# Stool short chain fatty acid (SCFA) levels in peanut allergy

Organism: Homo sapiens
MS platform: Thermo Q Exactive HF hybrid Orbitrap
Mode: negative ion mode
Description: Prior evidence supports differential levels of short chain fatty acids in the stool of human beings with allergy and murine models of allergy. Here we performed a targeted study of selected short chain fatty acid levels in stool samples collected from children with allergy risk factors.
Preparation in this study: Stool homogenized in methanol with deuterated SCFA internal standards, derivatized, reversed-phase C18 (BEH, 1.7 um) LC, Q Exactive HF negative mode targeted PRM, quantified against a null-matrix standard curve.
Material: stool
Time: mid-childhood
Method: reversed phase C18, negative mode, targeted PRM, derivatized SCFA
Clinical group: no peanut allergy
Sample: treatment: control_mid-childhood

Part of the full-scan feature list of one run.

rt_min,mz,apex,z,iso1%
7.24,380.9234,6.1e3,-,-
7.24,170.8703,5.4e3,-,-
7.24,243.1239,5.0e3,-,-
7.24,481.8774,4.9e3,-,-
7.24,271.9021,4.9e3,-,-
7.24,256.9374,4.9e3,-,-
7.25,217.8654,1.8e4,-,-
7.25,458.8624,8.2e3,-,-
7.25,356.9413,7.8e3,-,-
7.25,219.9311,5.7e3,-,-
7.25,443.8316,5.0e3,-,-
7.25,305.9179,1.4e4,-,-
7.25,339.8850,9.3e3,-,-
7.25,183.9125,6.3e3,-,-
7.25,296.1446,6.2e3,-,-
7.25,290.9493,6.0e3,-,-
7.25,363.8763,5.5e3,-,-
7.25,166.0135,4.9e3,-,-
7.26,283.9136,1.6e4,-,-
7.26,343.8675,1.2e4,-,-
7.26,205.0116,1.0e4,-,-
7.26,293.1259,7.5e3,-,-
7.26,333.8952,5.6e3,-,-
7.26,317.8925,5.6e3,-,-
7.26,350.8588,6.2e3,-,-
7.26,163.0393,5.0e3,-,-
7.27,408.0514,2.6e4,-,-
7.27,267.8483,6.0e3,-,-
7.27,151.0392,1.4e4,-,-
7.27,214.1447,9.3e3,-,-
7.28,182.0645,1.8e4,-,-
7.28,400.9099,9.4e3,-,-
7.28,286.9125,8.6e3,-,-
7.28,174.9139,2.5e4,-,-
7.28,235.8615,1.2e4,-,-
7.28,236.0555,9.0e3,-,-
7.28,444.8918,5.7e3,-,-
7.28,301.0310,5.4e3,-,-
7.28,181.0172,5.3e3,-,-
7.28,248.8910,5.0e3,-,-
7.29,180.9292,1.2e4,-,-
7.29,182.9211,1.1e4,-,-
7.29,236.0589,9.2e3,-,-
7.29,284.9323,5.4e3,-,-
7.29,199.0972,5.0e3,-,-
7.29,310.1573,7.5e3,-,-
7.29,160.9347,7.5e3,-,-
7.29,265.0708,7.4e3,-,-
7.29,171.0194,7.4e3,-,-
7.29,231.9555,5.3e3,-,-
7.29,240.9251,5.0e3,-,-
7.30,400.9725,1.8e4,-,-
7.30,330.0717,8.9e3,-,-
7.30,157.0862,7.4e3,-,-
7.30,411.8555,6.0e3,-,-
7.30,357.9753,5.3e3,-,-
7.30,167.0707,5.0e3,-,-
7.30,368.0038,1.6e4,-,-
7.30,286.9085,1.6e4,-,-
7.30,366.9646,1.5e4,-,-
7.30,179.0457,1.2e4,-,-
7.30,350.1111,9.7e3,-,-
7.30,356.1105,8.3e3,-,-
7.30,369.9995,7.4e3,-,-
7.30,152.9246,6.7e3,-,-
7.30,415.8672,6.4e3,-,-
7.30,234.9342,5.9e3,-,-
7.30,303.0527,5.6e3,-,-
7.30,177.9516,5.5e3,-,-
7.30,468.8974,5.4e3,-,-
7.30,220.9127,5.2e3,-,-
7.30,239.9350,4.9e3,-,-
7.30,216.9370,4.9e3,-,-
7.31,411.0013,3.1e4,-,-
7.31,390.9438,1.2e4,-,-
7.31,370.0274,9.3e3,-,-
7.31,364.0106,8.2e3,-,-
7.31,199.0020,7.0e3,-,-
7.31,222.9835,5.6e3,-,-
7.31,239.1230,5.4e3,-,-
7.31,377.8581,4.9e3,-,-
7.31,391.8973,4.9e3,-,-
7.31,235.0494,2.6e4,-,-
7.31,402.0536,2.3e4,-,-
7.31,191.0457,1.8e4,-,-
7.31,348.0028,1.6e4,-,-
7.31,346.0048,1.5e4,-,-
7.31,364.0463,1.2e4,-,-
7.31,364.9805,9.0e3,-,-
7.31,375.8441,8.8e3,-,-
7.31,242.8755,7.7e3,-,-
7.31,182.9454,7.7e3,-,-
7.31,392.9410,7.3e3,-,-
7.31,435.9915,7.1e3,-,-
7.31,201.9058,6.5e3,-,-
7.31,184.8892,5.9e3,-,-
7.31,453.9271,5.5e3,-,-
7.31,312.0842,2.1e4,-,-
7.31,396.0367,9.9e3,-,-
7.31,229.9372,7.8e3,-,-
7.31,404.1105,7.6e3,-,-
7.31,384.0148,7.3e3,-,-
7.31,172.9291,6.6e3,-,-
7.31,267.8869,5.7e3,-,-
7.32,370.8871,1.6e4,-,-
7.32,331.1053,5.8e3,-,-
7.32,452.5532,5.7e3,-,-
7.32,226.9006,4.8e3,-,-
7.33,298.0183,2.2e4,-,-
7.33,246.0286,1.5e4,-,-
7.33,369.8612,9.8e3,-,-
7.33,367.9725,6.9e3,-,-
7.33,489.8301,6.0e3,-,-
7.33,307.0475,5.7e3,-,-
7.33,435.8947,5.6e3,-,-
7.33,205.8394,1.2e4,-,-
7.33,261.0417,9.2e3,-,-
7.33,203.1477,8.9e3,-,-
7.33,247.9626,6.1e3,-,-
7.33,204.9366,5.4e3,-,-
7.34,323.0403,2.4e4,-,-
7.34,365.8894,1.1e4,-,-
7.34,310.1049,1.1e4,-,-
7.34,417.9256,8.7e3,-,-
7.34,325.0948,7.0e3,-,-
7.34,352.8725,5.4e3,-,-
7.34,174.9134,2.1e4,-,-
7.34,355.8937,5.2e3,-,-
7.35,420.2148,1.9e4,-,-
7.35,309.8704,1.0e4,-,-
7.35,188.8871,6.5e3,-,-
7.35,396.8823,6.0e3,-,-
7.35,298.8877,5.8e3,-,-
7.35,264.9096,5.0e3,-,-
7.35,279.9549,1.1e4,-,-
7.35,489.8717,5.8e3,-,-
7.35,276.1000,5.7e3,-,-
7.35,207.9758,5.1e3,-,-
7.36,276.9800,5.9e3,-,-
7.36,482.8780,5.6e3,-,-
7.36,362.1728,2.8e4,1,23
7.36,158.0144,6.9e3,-,-
7.36,392.0969,5.9e3,-,-
7.36,425.1687,5.3e3,-,-
7.36,327.0852,5.1e3,-,-
7.37,265.8902,1.5e4,-,-
7.37,339.9123,5.8e3,-,-
7.37,375.1064,5.2e3,-,-
7.37,214.9484,5.2e3,-,-
7.37,199.8993,1.0e4,-,-
7.37,282.9540,9.0e3,-,-
7.37,320.9040,8.9e3,-,-
7.38,243.1238,5.8e3,-,-
7.38,187.8731,5.4e3,-,-
7.38,444.8918,5.0e3,-,-
7.39,332.1216,1.4e4,-,-
7.39,215.0097,2.0e4,-,-
7.39,334.1185,5.5e3,-,-
7.39,366.8879,5.4e3,-,-
7.39,209.8335,5.0e3,-,-
7.39,373.9055,9.9e3,-,-
7.39,233.0680,7.1e3,-,-
7.39,364.1325,6.7e3,-,-
7.39,393.0358,5.9e3,-,-
7.39,284.9323,5.3e3,-,-
7.40,154.0138,7.6e3,-,-
7.40,349.1159,7.3e3,-,-
7.40,421.8427,5.3e3,-,-
7.40,199.8992,8.6e3,-,-
7.40,207.8775,5.7e3,-,-
7.41,174.9146,2.4e4,-,-
7.41,278.9713,5.6e3,-,-
7.41,248.8910,5.5e3,-,-
7.41,264.0629,1.2e4,-,-
7.41,287.9131,5.1e3,-,-
7.41,191.1073,5.0e3,-,-
7.41,159.9812,4.8e3,-,-
7.42,174.9975,2.0e4,-,-
7.42,340.0225,1.4e4,-,-
7.42,293.1260,1.2e4,-,-
7.42,235.9919,1.1e4,-,-
7.42,181.0168,9.7e3,-,-
7.42,222.8858,6.5e3,-,-
7.42,241.8921,6.0e3,-,-
7.43,378.2153,6.2e3,-,-
7.43,272.9445,5.1e3,-,-
7.43,174.9141,2.4e4,-,-
7.43,180.9292,1.2e4,-,-
7.44,199.8992,1.2e4,-,-
7.44,199.9394,6.4e3,-,-
7.44,224.0675,8.2e3,-,-
7.44,182.9209,6.7e3,-,-
7.44,173.1178,5.4e3,-,-
7.45,401.9260,1.4e4,-,-
7.45,328.1170,6.5e3,-,-
7.45,475.8603,5.6e3,-,-
7.45,363.8891,5.4e3,-,-
7.45,325.0980,9.9e3,-,-
7.46,178.0252,2.0e4,-,-
7.46,411.8553,5.3e3,-,-
